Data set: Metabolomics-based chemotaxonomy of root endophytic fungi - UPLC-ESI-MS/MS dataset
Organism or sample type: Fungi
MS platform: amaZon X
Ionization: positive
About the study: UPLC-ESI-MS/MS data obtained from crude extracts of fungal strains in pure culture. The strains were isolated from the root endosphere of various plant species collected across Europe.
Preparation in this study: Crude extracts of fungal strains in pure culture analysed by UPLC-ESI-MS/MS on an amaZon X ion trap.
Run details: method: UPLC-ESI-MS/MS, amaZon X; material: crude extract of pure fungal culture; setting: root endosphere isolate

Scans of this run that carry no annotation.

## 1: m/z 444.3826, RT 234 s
mz <- c(233.9478, 253.8826, 276.1638, 282.0093, 310.0962, 310.9920, 312.0724, 331.0633, 337.9885, 368.7161, 375.8369, 379.8907, 381.0067, 399.0236, 410.1375, 416.0736, 425.1132, 425.7425, 426.1909, 427.2011, 428.0548, 429.1883)
intensity <- c(41, 32, 54, 30, 71, 52, 60, 31, 32, 29, 30, 35, 69, 33, 33, 37, 100, 36, 71, 39, 41, 91)

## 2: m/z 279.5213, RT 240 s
mz <- c(157.9593, 165.1782, 165.9370, 180.1271, 195.0789, 204.9245, 205.1249, 215.0152, 219.0339, 234.1771, 234.9003, 236.1136, 237.2462, 238.0576, 243.2362, 249.0855, 260.0747, 260.9174, 261.1821, 263.0486, 267.9598, 277.8690)
intensity <- c(48, 55, 32, 93, 45, 71, 100, 50, 83, 34, 71, 32, 32, 43, 100, 48, 75, 62, 41, 41, 44, 42)

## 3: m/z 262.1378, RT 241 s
mz <- c(107.0735, 129.9344, 157.9142, 158.9945, 173.9406, 175.9988, 178.0456, 189.9282, 193.8965, 202.8967, 203.9935, 206.8032, 207.9052, 217.9300, 219.9635, 221.8604, 231.8759, 233.9586, 234.9942, 237.0506, 244.0465, 250.9301)
intensity <- c(6, 9, 78, 7, 7, 30, 24, 37, 7, 8, 47, 7, 10, 100, 10, 17, 9, 49, 16, 15, 14, 10)

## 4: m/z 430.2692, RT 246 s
mz <- c(234.0423, 267.1135, 269.0955, 310.1445, 338.0583, 378.9013, 383.9497, 391.8114, 403.1201, 403.4771, 404.0816, 406.0477, 406.7684, 408.7155, 411.1776, 412.1711, 412.3437, 413.1124, 414.0990, 415.2841, 425.8343, 428.2690)
intensity <- c(15, 20, 17, 49, 17, 21, 19, 19, 21, 14, 19, 18, 18, 16, 29, 34, 17, 69, 30, 15, 24, 100)

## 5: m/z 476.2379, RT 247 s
mz <- c(177.0634, 253.9612, 254.9289, 341.0696, 402.1123, 404.0645, 429.2853, 429.9102, 440.0630, 447.0549, 448.8043, 451.2095, 454.3969, 457.0867, 457.6693, 457.9196, 458.1031, 458.8175, 459.2060, 460.1673, 460.3195, 465.9685)
intensity <- c(4, 15, 5, 3, 6, 4, 4, 5, 4, 9, 4, 6, 4, 14, 4, 8, 5, 7, 100, 26, 4, 4)

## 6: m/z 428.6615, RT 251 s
mz <- c(206.1032, 223.0278, 248.0516, 268.0044, 276.1898, 289.8260, 295.9591, 300.0842, 310.1257, 339.1545, 367.0985, 383.0361, 385.0847, 393.9936, 403.9044, 404.9457, 409.1033, 410.1047, 411.0765, 412.0856, 413.2618, 421.3611)
intensity <- c(34, 23, 25, 95, 62, 26, 24, 25, 96, 36, 25, 23, 26, 30, 36, 23, 40, 100, 47, 41, 43, 23)

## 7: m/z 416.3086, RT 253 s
mz <- c(177.0639, 205.0940, 217.0251, 281.1124, 298.1551, 317.2285, 351.9271, 355.0468, 358.9240, 371.1590, 372.0670, 380.0864, 381.1263, 387.0696, 388.0878, 393.6566, 397.0365, 397.3167, 398.0300, 399.1338, 400.1898, 413.1046)
intensity <- c(8, 5, 6, 5, 5, 6, 6, 5, 8, 21, 11, 8, 11, 6, 18, 5, 12, 5, 5, 100, 13, 6)

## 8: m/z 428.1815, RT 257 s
mz <- c(145.1739, 190.9904, 268.0061, 283.1682, 309.1884, 310.1039, 315.0450, 338.1303, 368.0224, 382.2270, 386.1873, 394.9682, 403.4073, 404.4402, 408.1976, 409.2404, 409.9847, 411.0680, 421.3090, 422.7416, 426.1655, 426.3571)
intensity <- c(28, 26, 34, 42, 21, 32, 20, 33, 24, 25, 49, 18, 20, 30, 24, 21, 23, 66, 32, 18, 100, 58)

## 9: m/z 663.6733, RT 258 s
mz <- c(495.1984, 496.1791, 551.2698, 552.2816, 553.2144, 607.2922, 607.7380, 608.2899, 609.2220, 617.9664, 620.9009, 644.0845, 644.9845, 648.3222)
intensity <- c(17, 10, 54, 22, 5, 100, 4, 29, 3, 4, 4, 3, 5, 4)

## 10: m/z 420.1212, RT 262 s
mz <- c(167.0529, 217.0509, 234.0472, 238.1000, 249.1000, 307.0887, 355.1118, 369.1068, 370.1242, 371.1240, 372.1382, 387.0786, 401.0965, 402.0889, 403.0887)
intensity <- c(3, 7, 3, 6, 3, 4, 6, 4, 4, 15, 5, 8, 100, 40, 9)

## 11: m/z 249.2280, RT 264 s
mz <- c(131.1371, 147.1167, 157.0461, 159.0891, 161.1242, 171.0889, 178.0557, 187.0821, 188.0784, 189.0556, 190.0343, 191.0241, 191.9298, 204.0571, 215.2726, 217.0482, 219.0665, 220.1783, 221.1091, 227.8039, 231.1322, 232.1590)
intensity <- c(26, 10, 8, 54, 11, 11, 7, 91, 17, 100, 17, 11, 23, 22, 9, 13, 18, 8, 57, 12, 39, 9)

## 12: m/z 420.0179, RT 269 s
mz <- c(183.0203, 217.1351, 236.0672, 238.0647, 249.0830, 250.0841, 307.0709, 324.9716, 337.1357, 357.0240, 369.1887, 371.1029, 372.8602, 373.0906, 384.0486, 387.0930, 389.0511, 400.1637, 401.0813, 402.0866, 403.0471, 405.9498)
intensity <- c(5, 10, 4, 7, 41, 5, 6, 4, 5, 4, 6, 7, 4, 4, 5, 15, 5, 6, 100, 47, 10, 4)

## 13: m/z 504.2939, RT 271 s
mz <- c(177.0797, 205.0368, 249.0704, 265.0533, 309.1185, 399.1814, 459.2267, 460.2173, 468.4381, 469.0604, 469.2433, 469.9386, 485.1730, 485.9775, 486.7739, 487.1897, 488.1639)
intensity <- c(11, 14, 4, 3, 4, 3, 65, 16, 4, 15, 3, 3, 3, 6, 12, 100, 25)

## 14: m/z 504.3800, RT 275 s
mz <- c(248.7498, 263.0206, 283.0530, 429.1280, 432.1237, 442.2720, 444.1745, 456.9718, 458.0496, 459.1508, 459.6918, 460.1799, 475.2238, 475.8192, 477.1743, 481.2465, 481.4620, 485.0563, 485.8800, 486.1588, 487.1882, 488.1744)
intensity <- c(10, 7, 8, 9, 7, 7, 13, 7, 7, 59, 7, 10, 7, 9, 8, 7, 7, 13, 10, 11, 100, 38)

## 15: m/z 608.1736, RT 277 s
mz <- c(448.0010, 546.2241, 551.2589, 552.0845, 561.7576, 562.6449, 563.3394, 563.8192, 570.9717, 572.2506, 576.8088, 580.0488, 581.3334, 583.4753, 584.6698, 586.8084, 590.0413, 590.3353, 591.1111, 592.1193, 597.4594, 601.4292)
intensity <- c(42, 20, 18, 21, 43, 21, 20, 20, 18, 20, 24, 23, 20, 29, 23, 28, 23, 40, 100, 88, 17, 19)

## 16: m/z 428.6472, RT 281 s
mz <- c(157.0630, 267.1700, 310.0759, 320.0843, 367.9519, 381.9277, 384.2129, 386.8752, 392.9713, 398.4065, 399.2956, 399.9682, 400.1753, 405.9902, 409.1510, 409.9549, 410.2970, 411.1618, 412.1656, 412.3091, 413.2856, 424.3947)
intensity <- c(22, 72, 83, 22, 23, 29, 56, 39, 31, 28, 95, 33, 28, 26, 63, 80, 100, 97, 98, 23, 38, 22)

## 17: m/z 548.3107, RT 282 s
mz <- c(205.0300, 249.0350, 293.0602, 459.3893, 473.1443, 486.0591, 487.2144, 501.9899, 503.2679, 504.2051, 506.0877, 512.5881, 512.9468, 513.1469, 515.1038, 515.9652, 516.3366, 519.2793, 529.0872, 529.9166, 531.1702, 532.1614)
intensity <- c(13, 18, 14, 11, 8, 16, 12, 8, 57, 17, 8, 8, 10, 10, 8, 12, 10, 9, 13, 10, 100, 38)

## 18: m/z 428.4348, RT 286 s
mz <- c(143.1290, 169.1329, 210.0688, 267.1376, 310.1323, 314.9684, 328.9650, 331.9426, 383.9703, 384.2522, 385.2019, 385.9609, 394.3779, 396.2634, 398.0654, 400.2423, 401.2693, 408.2025, 409.3094, 410.1992, 412.3131, 426.2761)
intensity <- c(4, 4, 4, 5, 4, 4, 6, 16, 4, 16, 9, 35, 4, 4, 4, 15, 9, 10, 13, 15, 26, 100)

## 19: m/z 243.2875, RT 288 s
mz <- c(110.9566, 147.1471, 152.9883, 172.0835, 173.0214, 174.0909, 183.9596, 186.1140, 197.9907, 200.0478, 200.9944, 201.9915, 206.9591, 209.1780, 213.9890, 215.1437, 216.0526, 217.0532, 219.0847, 220.9589, 224.9903, 226.0543)
intensity <- c(8, 12, 5, 77, 26, 26, 22, 6, 20, 100, 26, 52, 18, 30, 8, 5, 100, 28, 29, 6, 11, 10)

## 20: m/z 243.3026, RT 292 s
mz <- c(142.0522, 151.0216, 155.9281, 169.9277, 172.0529, 184.0074, 185.1468, 185.8971, 188.8647, 199.0533, 200.0764, 205.0842, 206.9603, 209.9908, 213.0533, 214.8965, 215.1836, 216.0029, 219.0531, 222.8034, 223.8033, 233.9599)
intensity <- c(31, 22, 32, 21, 50, 46, 49, 45, 23, 23, 72, 38, 35, 86, 81, 42, 34, 100, 53, 44, 37, 24)

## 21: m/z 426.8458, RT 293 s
mz <- c(150.1375, 161.0203, 169.1591, 195.0441, 209.1031, 225.1102, 250.1900, 267.0865, 274.2294, 350.8734, 352.8749, 378.8358, 382.3185, 384.2178, 392.1883, 398.2670, 408.2439, 409.2552, 410.2649, 411.2601, 412.2215, 413.2344)
intensity <- c(5, 5, 5, 5, 6, 5, 5, 6, 7, 8, 12, 7, 7, 8, 7, 8, 56, 14, 100, 13, 7, 28)

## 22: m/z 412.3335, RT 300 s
mz <- c(145.1371, 202.9598, 226.0786, 284.0685, 301.0573, 319.9387, 334.1286, 340.0787, 351.9282, 367.1423, 371.1334, 375.1508, 380.1156, 383.9317, 393.1765, 394.0518, 394.2455, 395.1483, 395.9778, 396.3260, 397.2367, 410.2939)
intensity <- c(19, 21, 32, 21, 22, 24, 22, 32, 20, 22, 29, 22, 24, 31, 38, 81, 56, 75, 26, 28, 81, 100)

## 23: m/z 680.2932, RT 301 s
mz <- c(204.8171, 249.0291, 353.1283, 397.1115, 441.1501, 536.0323, 567.1611, 627.9003, 635.2644, 636.1127, 637.2679, 644.9113, 650.5025, 656.5420, 660.1227, 660.6508, 661.2758, 661.8234, 662.0276, 662.6523, 663.2300, 664.2589)
intensity <- c(7, 7, 11, 10, 8, 7, 8, 7, 67, 7, 7, 7, 9, 9, 12, 7, 10, 16, 19, 13, 100, 34)

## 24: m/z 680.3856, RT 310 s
mz <- c(309.1471, 469.2413, 554.2413, 591.9110, 597.0325, 605.5060, 623.3903, 630.1718, 630.9818, 634.3200, 635.8580, 648.8885, 650.2803, 651.1135, 661.0897, 662.0067, 662.7910, 663.2188, 663.6923, 664.1722, 664.3866, 673.0844)
intensity <- c(22, 21, 36, 23, 21, 24, 20, 21, 49, 24, 21, 48, 27, 21, 23, 44, 43, 100, 20, 30, 37, 27)

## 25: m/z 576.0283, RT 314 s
mz <- c(209.2094, 341.2072, 396.2316, 398.3327, 410.2137, 412.2614, 413.1659, 414.2983, 415.2806, 500.2163, 503.2325, 527.0695, 528.2084, 531.0754, 546.2759, 552.1006, 556.2488, 557.1380, 558.2324, 559.2031, 567.1445, 574.2634)
intensity <- c(4, 4, 5, 5, 4, 17, 5, 71, 21, 4, 9, 4, 4, 8, 4, 5, 15, 14, 18, 10, 4, 100)

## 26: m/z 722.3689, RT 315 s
mz <- c(414.3293, 415.3430, 576.3064, 577.3414, 704.4016, 705.3662, 720.4483, 720.7415)
intensity <- c(11, 4, 19, 11, 16, 9, 100, 4)

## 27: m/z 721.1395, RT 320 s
mz <- c(378.3884, 381.3335, 394.2755, 395.3111, 396.2200, 412.2686, 413.2469, 414.2794, 415.3025, 558.2927, 559.6132, 560.4054, 574.3049, 575.2828, 576.2914, 577.3156, 657.4283, 702.2186, 702.3897, 703.2681, 704.3122, 705.3390)
intensity <- c(5, 7, 5, 6, 17, 54, 23, 54, 8, 8, 5, 15, 42, 35, 100, 33, 6, 6, 5, 11, 46, 18)

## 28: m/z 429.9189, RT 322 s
mz <- c(410.2718, 411.2642, 412.3003, 413.2274, 428.2650)
intensity <- c(100, 33, 27, 9, 41)

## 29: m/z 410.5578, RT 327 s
mz <- c(156.0582, 165.1781, 173.0489, 195.1149, 209.1156, 227.2642, 233.1052, 239.0222, 241.0846, 251.1716, 254.0220, 266.1296, 267.0279, 319.1469, 338.3655, 346.4279, 381.2178, 382.2869, 392.2569, 393.2838, 394.2345, 395.2281)
intensity <- c(12, 10, 14, 9, 11, 21, 17, 10, 7, 7, 11, 26, 14, 10, 9, 8, 10, 9, 100, 29, 45, 67)

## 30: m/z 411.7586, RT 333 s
mz <- c(126.1440, 145.1364, 155.1276, 159.1465, 166.0893, 167.1373, 171.1058, 211.1079, 229.1362, 250.1620, 251.2000, 341.2326, 369.2610, 382.2263, 383.2096, 392.2103, 394.2677, 395.2791, 396.2454, 397.2617, 398.2192, 410.2286)
intensity <- c(5, 10, 5, 5, 9, 6, 6, 5, 5, 10, 6, 5, 7, 11, 6, 5, 100, 20, 26, 51, 13, 21)
